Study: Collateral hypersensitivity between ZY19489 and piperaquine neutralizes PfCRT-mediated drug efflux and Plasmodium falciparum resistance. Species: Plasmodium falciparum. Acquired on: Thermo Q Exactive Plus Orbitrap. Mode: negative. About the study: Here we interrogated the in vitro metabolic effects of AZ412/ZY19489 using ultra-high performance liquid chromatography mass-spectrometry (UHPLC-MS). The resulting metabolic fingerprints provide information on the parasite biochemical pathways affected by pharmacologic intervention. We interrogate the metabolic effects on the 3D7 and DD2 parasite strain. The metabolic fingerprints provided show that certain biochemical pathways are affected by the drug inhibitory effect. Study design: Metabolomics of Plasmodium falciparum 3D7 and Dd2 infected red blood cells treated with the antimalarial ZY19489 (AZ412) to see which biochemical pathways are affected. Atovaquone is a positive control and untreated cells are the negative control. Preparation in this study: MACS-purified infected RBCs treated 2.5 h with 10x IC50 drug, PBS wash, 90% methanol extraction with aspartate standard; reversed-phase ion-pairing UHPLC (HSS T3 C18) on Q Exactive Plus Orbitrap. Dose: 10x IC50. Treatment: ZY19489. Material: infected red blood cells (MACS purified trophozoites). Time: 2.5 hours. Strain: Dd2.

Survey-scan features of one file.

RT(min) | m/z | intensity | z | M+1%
19.93 | 319.216 | 7.3e4 | - | -
19.93 | 403.282 | 6.6e4 | - | -
19.94 | 503.407 | 5.3e5 | 1 | 33
19.94 | 483.343 | 4.6e5 | 1 | 27
19.94 | 410.256 | 3.7e5 | 1 | 24
19.94 | 514.423 | 3.1e5 | 1 | 25
19.94 | 334.209 | 2.7e5 | - | -
19.94 | 291.198 | 2.3e5 | - | -
19.94 | 317.201 | 2.2e5 | - | -
19.94 | 581.418 | 2.1e5 | - | -
19.94 | 584.465 | 2.0e5 | - | -
19.94 | 326.165 | 1.9e5 | - | -
19.94 | 529.386 | 1.6e5 | - | -
19.94 | 389.303 | 1.5e5 | - | -
19.94 | 364.194 | 1.5e5 | - | -
19.94 | 459.345 | 1.5e5 | - | -
19.94 | 583.434 | 1.5e5 | - | -
19.94 | 598.445 | 1.1e5 | - | -
19.94 | 580.434 | 1.0e5 | - | -
19.94 | 989.755 | 9.8e4 | - | -
19.94 | 404.264 | 9.7e4 | - | -
19.94 | 363.197 | 9.7e4 | - | -
19.94 | 381.125 | 8.9e4 | - | -
19.94 | 866.476 | 7.3e4 | - | -
19.94 | 562.452 | 6.9e4 | - | -
19.94 | 594.450 | 6.7e4 | - | -
19.95 | 512.407 | 6.3e5 | 1 | 31
19.95 | 513.392 | 6.2e5 | 1 | 30
19.95 | 401.258 | 4.5e5 | - | -
19.95 | 511.376 | 4.1e5 | 1 | 24
19.95 | 350.217 | 3.5e5 | - | -
19.95 | 471.381 | 3.3e5 | 1 | 22
19.95 | 390.266 | 3.1e5 | - | -
19.95 | 365.282 | 3.0e5 | 1 | 23
19.95 | 596.465 | 2.2e5 | 1 | 38
19.95 | 515.407 | 2.1e5 | - | -
19.95 | 386.211 | 1.5e5 | - | -
19.95 | 426.306 | 1.2e5 | - | -
19.95 | 556.434 | 1.2e5 | - | -
19.95 | 403.255 | 1.2e5 | - | -
19.95 | 428.277 | 1.1e5 | - | -
19.95 | 540.439 | 1.1e5 | - | -
19.95 | 624.460 | 1.1e5 | - | -
19.95 | 528.402 | 8.9e4 | - | -
19.95 | 316.229 | 8.7e4 | - | -
19.95 | 642.544 | 8.3e4 | - | -
19.95 | 527.371 | 8.2e4 | - | -
19.95 | 407.204 | 8.0e4 | - | -
19.95 | 282.227 | 6.9e4 | - | -
19.96 | 644.382 | 2.8e5 | 1 | 42
19.96 | 426.323 | 2.0e5 | - | -
19.96 | 586.481 | 1.3e5 | - | -
19.96 | 539.407 | 1.2e5 | - | -
19.96 | 471.362 | 9.7e4 | - | -
19.96 | 568.433 | 9.0e4 | - | -
19.96 | 438.306 | 8.9e4 | - | -
19.96 | 454.301 | 7.9e4 | - | -
19.96 | 457.329 | 7.1e4 | - | -
19.97 | 321.255 | 1.1e5 | - | -
19.97 | 510.428 | 8.0e4 | - | -
19.98 | 279.244 | 5.6e5 | 1 | 19
19.98 | 487.412 | 5.2e5 | 1 | 32
19.98 | 324.255 | 2.7e5 | - | -
19.98 | 919.232 | 1.1e5 | - | -
19.98 | 307.156 | 8.5e4 | - | -
19.98 | 400.319 | 8.4e4 | - | -
19.98 | 394.308 | 8.1e4 | - | -
19.98 | 469.293 | 7.6e4 | - | -
19.98 | 398.311 | 6.8e4 | - | -
19.99 | 483.381 | 2.1e5 | - | -
19.99 | 426.251 | 1.6e5 | - | -
20.00 | 565.423 | 6.0e5 | 1 | 31
20.00 | 292.205 | 2.6e5 | - | -
20.00 | 567.439 | 1.6e5 | - | -
20.01 | 263.166 | 6.1e5 | 1 | 17
20.01 | 428.314 | 2.1e5 | - | -
20.01 | 451.355 | 1.8e5 | - | -
20.01 | 616.363 | 1.6e5 | - | -
20.01 | 368.292 | 8.5e4 | - | -
20.01 | 431.313 | 7.7e4 | - | -
20.01 | 294.203 | 7.5e4 | - | -
20.01 | 377.259 | 6.9e4 | - | -
20.02 | 455.277 | 8.6e4 | - | -
20.03 | 370.216 | 5.8e5 | 1 | 26
20.03 | 285.219 | 4.1e5 | 1 | 16
20.03 | 345.240 | 3.8e5 | - | -
20.03 | 308.224 | 3.8e5 | 1 | 18
20.03 | 369.313 | 2.4e5 | - | -
20.03 | 388.233 | 1.8e5 | - | -
20.03 | 475.355 | 1.8e5 | - | -
20.03 | 309.255 | 1.3e5 | - | -
20.03 | 387.237 | 9.3e4 | - | -
20.03 | 385.234 | 8.0e4 | - | -
20.03 | 617.455 | 7.8e4 | - | -
20.03 | 431.256 | 7.6e4 | - | -
20.03 | 415.355 | 7.0e4 | - | -
20.03 | 337.214 | 6.9e4 | - | -
20.03 | 320.182 | 6.8e4 | - | -
20.03 | 407.269 | 6.8e4 | - | -
20.03 | 661.554 | 6.7e4 | - | -
20.03 | 402.286 | 6.6e4 | - | -
20.03 | 561.392 | 6.6e4 | - | -
20.04 | 431.185 | 2.7e5 | 1 | 23
20.04 | 421.156 | 2.3e5 | - | -
20.04 | 523.412 | 2.2e5 | - | -
20.04 | 271.192 | 1.5e5 | - | -
20.04 | 283.192 | 1.1e5 | - | -
20.04 | 388.251 | 9.9e4 | - | -
20.04 | 288.197 | 8.2e4 | - | -
20.04 | 423.153 | 7.6e4 | - | -
20.04 | 476.303 | 7.0e4 | - | -
20.04 | 466.282 | 6.9e4 | - | -
20.04 | 258.208 | 6.7e4 | - | -
20.04 | 433.272 | 1.4e5 | - | -
20.05 | 308.200 | 5.9e5 | 1 | 15
20.05 | 397.272 | 4.9e5 | - | -
20.05 | 414.229 | 1.1e5 | - | -
20.05 | 700.989 | 9.5e4 | - | -
20.05 | 424.308 | 8.0e4 | - | -
20.05 | 413.232 | 8.0e4 | - | -
20.05 | 491.350 | 7.0e4 | - | -
20.05 | 350.198 | 6.4e4 | - | -
20.06 | 392.245 | 5.7e5 | 1 | 25
20.06 | 350.234 | 5.0e5 | - | -
20.06 | 479.386 | 4.9e5 | 1 | 26
20.06 | 372.232 | 4.4e5 | - | -
20.06 | 357.196 | 3.3e5 | - | -
20.06 | 336.255 | 3.3e5 | 1 | 23
20.06 | 379.261 | 3.1e5 | 1 | 23
20.06 | 318.208 | 2.7e5 | - | -
20.06 | 403.274 | 2.5e5 | - | -
20.06 | 365.318 | 1.9e5 | - | -
20.06 | 336.196 | 1.5e5 | - | -
20.06 | 474.371 | 1.1e5 | - | -
20.06 | 400.250 | 9.4e4 | - | -
20.06 | 418.292 | 9.3e4 | - | -
20.06 | 496.413 | 9.1e4 | - | -
20.06 | 386.235 | 8.7e4 | - | -
20.06 | 394.279 | 8.2e4 | - | -
20.06 | 384.215 | 8.1e4 | - | -
20.06 | 433.321 | 7.8e4 | - | -
20.06 | 267.161 | 7.5e4 | - | -
20.06 | 392.277 | 7.1e4 | - | -
20.06 | 441.261 | 7.0e4 | - | -
20.06 | 385.344 | 6.8e4 | - | -
20.06 | 265.201 | 6.6e4 | - | -
20.07 | 330.208 | 3.5e5 | 1 | 22
20.07 | 374.229 | 1.4e5 | - | -
20.07 | 359.193 | 9.6e4 | - | -
20.07 | 447.324 | 7.9e4 | - | -
20.07 | 411.360 | 7.8e4 | - | -
20.09 | 437.303 | 3.7e5 | - | -
20.09 | 306.208 | 2.8e5 | - | -
20.09 | 383.329 | 2.7e5 | - | -
20.09 | 373.235 | 1.9e5 | - | -
20.09 | 439.282 | 1.8e5 | - | -
20.09 | 414.261 | 1.2e5 | - | -
20.09 | 477.298 | 1.2e5 | - | -
20.09 | 388.246 | 9.0e4 | - | -
20.09 | 440.322 | 8.2e4 | - | -
20.09 | 431.401 | 7.3e4 | - | -
20.10 | 355.261 | 5.8e5 | 1 | 18
20.10 | 370.261 | 3.6e5 | - | -
20.10 | 252.197 | 3.3e5 | 1 | 17
20.10 | 402.342 | 2.9e5 | - | -
20.10 | 385.308 | 2.7e5 | 1 | 25
20.10 | 295.239 | 1.9e5 | - | -
20.10 | 525.428 | 1.3e5 | - | -
20.10 | 307.203 | 1.1e5 | - | -
20.10 | 358.316 | 1.0e5 | - | -
20.10 | 387.324 | 9.9e4 | - | -
20.10 | 353.318 | 8.7e4 | - | -
20.10 | 360.259 | 8.6e4 | - | -
20.10 | 441.253 | 8.2e4 | - | -
20.10 | 410.275 | 7.7e4 | - | -
20.10 | 430.293 | 7.7e4 | - | -
20.10 | 379.233 | 6.8e4 | - | -
20.10 | 405.271 | 6.7e4 | - | -
20.10 | 401.266 | 6.7e4 | - | -
20.10 | 346.224 | 6.6e4 | - | -
20.12 | 288.218 | 3.1e5 | - | -
20.12 | 356.281 | 1.7e5 | - | -
20.12 | 403.261 | 1.6e5 | - | -
20.12 | 422.340 | 1.2e5 | - | -
20.12 | 327.218 | 1.1e5 | - | -
20.12 | 298.239 | 8.3e4 | - | -
20.12 | 472.413 | 7.5e4 | - | -
20.12 | 405.240 | 6.9e4 | - | -
20.12 | 388.308 | 6.4e4 | - | -
20.13 | 283.240 | 4.0e5 | - | -
20.13 | 359.212 | 2.2e5 | - | -
20.13 | 429.326 | 1.1e5 | - | -
20.13 | 464.322 | 9.3e4 | - | -
20.13 | 371.264 | 7.6e4 | - | -
20.13 | 331.240 | 7.2e4 | - | -
20.13 | 426.287 | 6.7e4 | - | -
20.14 | 393.349 | 1.1e5 | - | -
20.16 | 335.271 | 4.3e5 | 1 | 20
20.16 | 398.211 | 3.7e5 | 1 | 22
20.16 | 250.145 | 3.3e5 | - | -
20.16 | 422.256 | 2.8e5 | 1 | 25
20.16 | 919.232 | 2.6e5 | 1 | 51
20.16 | 484.376 | 2.3e5 | - | -
20.16 | 391.261 | 2.2e5 | - | -
20.16 | 250.182 | 1.9e5 | - | -
20.16 | 429.334 | 1.9e5 | - | -
20.16 | 386.292 | 1.6e5 | - | -
20.16 | 319.216 | 1.6e5 | - | -
20.16 | 400.290 | 1.4e5 | - | -
20.16 | 342.321 | 1.4e5 | - | -
20.16 | 467.277 | 9.2e4 | - | -
20.16 | 306.046 | 8.9e4 | - | -
20.16 | 375.243 | 8.3e4 | - | -
20.16 | 542.454 | 8.0e4 | - | -
20.16 | 459.203 | 7.5e4 | - | -
20.16 | 482.361 | 7.2e4 | - | -
20.16 | 405.290 | 7.1e4 | - | -
20.16 | 466.282 | 6.8e4 | - | -
20.16 | 430.301 | 6.6e4 | - | -
20.17 | 408.276 | 4.9e5 | 1 | 23
20.17 | 527.444 | 9.4e4 | - | -
20.17 | 410.292 | 8.0e4 | - | -
20.17 | 483.308 | 7.7e4 | - | -
20.17 | 268.156 | 6.4e4 | - | -
20.18 | 357.240 | 6.2e5 | 1 | 21
20.18 | 302.234 | 5.5e5 | 1 | 19
20.18 | 527.434 | 3.9e5 | 1 | 39
20.18 | 441.298 | 3.0e5 | 1 | 24
20.18 | 470.397 | 2.9e5 | 1 | 27
20.18 | 397.230 | 1.2e5 | - | -
20.18 | 371.234 | 1.1e5 | - | -
20.18 | 326.209 | 1.1e5 | - | -
20.18 | 293.143 | 1.0e5 | - | -
20.18 | 333.196 | 9.3e4 | - | -
20.18 | 345.219 | 7.5e4 | - | -
20.19 | 426.877 | 5.8e5 | - | -
20.19 | 486.899 | 4.7e5 | - | -
20.19 | 432.868 | 3.6e5 | - | -
20.19 | 492.890 | 2.9e5 | - | -
20.19 | 322.203 | 2.9e5 | - | -
20.19 | 418.293 | 2.1e5 | - | -
20.19 | 451.282 | 2.0e5 | - | -
20.19 | 299.206 | 2.0e5 | - | -
20.19 | 318.905 | 1.9e5 | - | -
20.19 | 464.851 | 1.7e5 | - | -
20.19 | 316.908 | 1.6e5 | - | -
20.19 | 417.276 | 1.5e5 | - | -
20.19 | 466.848 | 1.4e5 | - | -
20.19 | 396.234 | 1.2e5 | - | -
20.19 | 490.366 | 1.1e5 | - | -
20.19 | 386.275 | 1.1e5 | - | -
20.19 | 491.870 | 9.7e4 | - | -
20.19 | 329.223 | 9.4e4 | - | -
20.19 | 434.866 | 8.6e4 | - | -
20.19 | 264.034 | 8.5e4 | - | -
20.19 | 410.303 | 8.1e4 | - | -
20.19 | 377.282 | 8.1e4 | - | -
20.19 | 494.397 | 7.2e4 | - | -
20.19 | 426.299 | 7.0e4 | - | -
20.19 | 468.845 | 7.0e4 | - | -
20.19 | 474.880 | 6.9e4 | - | -
20.19 | 462.854 | 6.7e4 | - | -
20.19 | 764.525 | 6.5e4 | - | -
20.20 | 355.297 | 5.3e5 | 1 | 23
20.20 | 266.213 | 3.9e5 | 1 | 22
20.20 | 425.339 | 2.9e5 | 1 | 23
20.20 | 635.549 | 2.5e5 | 1 | 33
20.20 | 334.180 | 2.0e5 | - | -
20.20 | 440.258 | 1.4e5 | - | -
20.20 | 441.407 | 1.2e5 | - | -
20.20 | 548.444 | 1.1e5 | - | -
20.20 | 320.902 | 9.6e4 | - | -
20.20 | 448.272 | 7.0e4 | - | -
20.20 | 422.311 | 6.9e4 | - | -
20.21 | 354.266 | 4.6e5 | 1 | 20
20.21 | 402.266 | 2.2e5 | - | -
20.21 | 390.249 | 2.2e5 | - | -
20.21 | 406.261 | 2.2e5 | - | -
20.21 | 344.224 | 2.1e5 | - | -
20.21 | 364.261 | 1.6e5 | - | -
20.21 | 497.397 | 1.2e5 | - | -
20.21 | 389.252 | 1.0e5 | - | -
20.21 | 255.197 | 1.0e5 | - | -
20.21 | 374.255 | 7.3e4 | - | -
20.22 | 673.529 | 7.4e4 | - | -
20.22 | 311.198 | 7.2e4 | - | -
20.23 | 476.357 | 2.8e5 | - | -
20.23 | 503.314 | 7.5e4 | - | -
20.24 | 477.353 | 4.7e5 | 1 | 25
20.24 | 337.287 | 3.7e5 | 1 | 22
20.24 | 515.332 | 2.9e5 | - | -
20.24 | 433.346 | 2.2e5 | - | -
20.24 | 254.249 | 1.6e5 | - | -
20.24 | 514.336 | 1.2e5 | - | -
20.24 | 416.302 | 7.7e4 | - | -
20.24 | 443.277 | 7.7e4 | - | -
20.24 | 416.245 | 7.0e4 | - | -
20.24 | 436.319 | 6.9e4 | - | -
20.25 | 265.181 | 5.2e5 | 1 | 17
20.25 | 296.223 | 3.7e5 | - | -
20.25 | 264.164 | 2.0e5 | - | -
20.25 | 567.439 | 2.0e5 | - | -
20.25 | 492.407 | 2.0e5 | 1 | 31
20.25 | 373.263 | 1.8e5 | - | -
20.25 | 403.238 | 1.7e5 | - | -
20.25 | 391.297 | 1.1e5 | - | -
20.25 | 333.232 | 8.8e4 | - | -
20.25 | 395.328 | 8.0e4 | - | -
20.25 | 386.211 | 7.4e4 | - | -
20.25 | 341.217 | 7.1e4 | - | -
20.25 | 546.428 | 6.9e4 | - | -
20.25 | 410.275 | 6.7e4 | - | -
20.26 | 654.544 | 6.2e5 | 1 | 36
20.26 | 692.523 | 1.3e5 | - | -
20.26 | 257.176 | 1.1e5 | - | -
20.26 | 440.358 | 1.0e5 | - | -
20.26 | 656.561 | 8.1e4 | - | -
20.26 | 320.308 | 1.4e5 | - | -
20.26 | 447.287 | 1.4e5 | - | -
20.26 | 562.423 | 1.2e5 | - | -
20.26 | 513.391 | 1.2e5 | - | -
20.26 | 566.480 | 1.1e5 | - | -
20.26 | 380.329 | 1.0e5 | - | -
20.26 | 351.206 | 9.9e4 | - | -
20.26 | 313.079 | 8.3e4 | - | -
20.26 | 375.251 | 8.3e4 | - | -
20.26 | 430.281 | 7.4e4 | - | -
20.26 | 517.329 | 6.7e4 | - | -
20.27 | 337.209 | 3.8e5 | - | -
20.27 | 451.319 | 3.5e5 | 1 | 28
20.27 | 509.360 | 2.8e5 | 1 | 29
20.27 | 376.250 | 2.6e5 | - | -
20.27 | 565.423 | 2.3e5 | - | -
20.27 | 315.229 | 1.7e5 | - | -
20.27 | 269.213 | 9.5e4 | - | -
20.27 | 362.230 | 8.9e4 | - | -
20.27 | 442.318 | 8.4e4 | - | -
20.27 | 345.203 | 8.2e4 | - | -
20.27 | 304.169 | 7.5e4 | - | -
20.27 | 331.233 | 7.0e4 | - | -
20.28 | 328.250 | 3.6e5 | 1 | 23
20.28 | 527.407 | 9.1e4 | - | -
20.28 | 471.264 | 7.1e4 | - | -
20.28 | 489.298 | 7.1e4 | - | -
20.28 | 523.376 | 6.7e4 | - | -
20.29 | 372.287 | 4.5e5 | 1 | 19
20.29 | 465.370 | 4.1e5 | 1 | 27
20.29 | 295.239 | 2.3e5 | - | -
20.29 | 467.313 | 2.3e5 | 1 | 35
20.29 | 365.318 | 1.9e5 | - | -
20.29 | 351.302 | 1.6e5 | - | -
20.29 | 415.282 | 1.4e5 | - | -
20.29 | 327.218 | 1.1e5 | - | -
20.29 | 366.277 | 9.7e4 | - | -
20.29 | 342.265 | 9.7e4 | - | -
20.29 | 398.311 | 7.6e4 | - | -
20.30 | 320.200 | 5.9e5 | 1 | 17
20.30 | 288.218 | 3.6e5 | - | -
20.30 | 405.277 | 3.5e5 | 1 | 31
20.30 | 335.235 | 2.5e5 | - | -
20.30 | 439.274 | 2.0e5 | 1 | 32
20.30 | 436.271 | 1.8e5 | - | -
20.30 | 411.360 | 1.4e5 | - | -
20.30 | 454.355 | 1.3e5 | - | -
20.30 | 349.222 | 1.2e5 | - | -
20.30 | 388.227 | 1.2e5 | - | -
20.30 | 350.217 | 1.2e5 | - | -
20.30 | 455.269 | 9.4e4 | - | -
20.30 | 334.216 | 9.1e4 | - | -
20.30 | 511.376 | 8.8e4 | - | -
20.30 | 327.266 | 8.5e4 | - | -
20.30 | 495.308 | 8.3e4 | - | -
20.30 | 466.293 | 8.2e4 | - | -
20.30 | 344.201 | 7.9e4 | - | -
20.30 | 428.277 | 7.4e4 | - | -
20.30 | 297.227 | 7.1e4 | - | -
20.30 | 424.308 | 7.1e4 | - | -
20.30 | 509.324 | 7.1e4 | - | -
20.30 | 356.264 | 6.9e4 | - | -
20.30 | 521.324 | 6.7e4 | - | -
20.30 | 394.224 | 6.7e4 | - | -
20.30 | 454.337 | 6.6e4 | - | -
20.31 | 264.197 | 5.3e5 | 1 | 18
20.31 | 272.224 | 4.9e5 | 1 | 16
20.31 | 401.258 | 4.2e5 | - | -
20.31 | 365.282 | 4.1e5 | - | -
20.31 | 479.386 | 4.0e5 | 1 | 30
20.31 | 644.961 | 3.5e5 | - | -
20.31 | 258.198 | 2.6e5 | - | -
20.31 | 431.292 | 1.9e5 | - | -
20.31 | 432.277 | 1.7e5 | - | -
20.31 | 457.366 | 1.6e5 | - | -
20.31 | 387.287 | 1.6e5 | - | -
20.31 | 403.255 | 1.3e5 | - | -
20.31 | 408.324 | 1.2e5 | - | -
20.31 | 350.307 | 1.2e5 | - | -
20.31 | 616.545 | 1.1e5 | - | -
20.31 | 443.269 | 1.1e5 | - | -
20.31 | 308.200 | 1.0e5 | - | -
20.31 | 276.054 | 8.7e4 | - | -
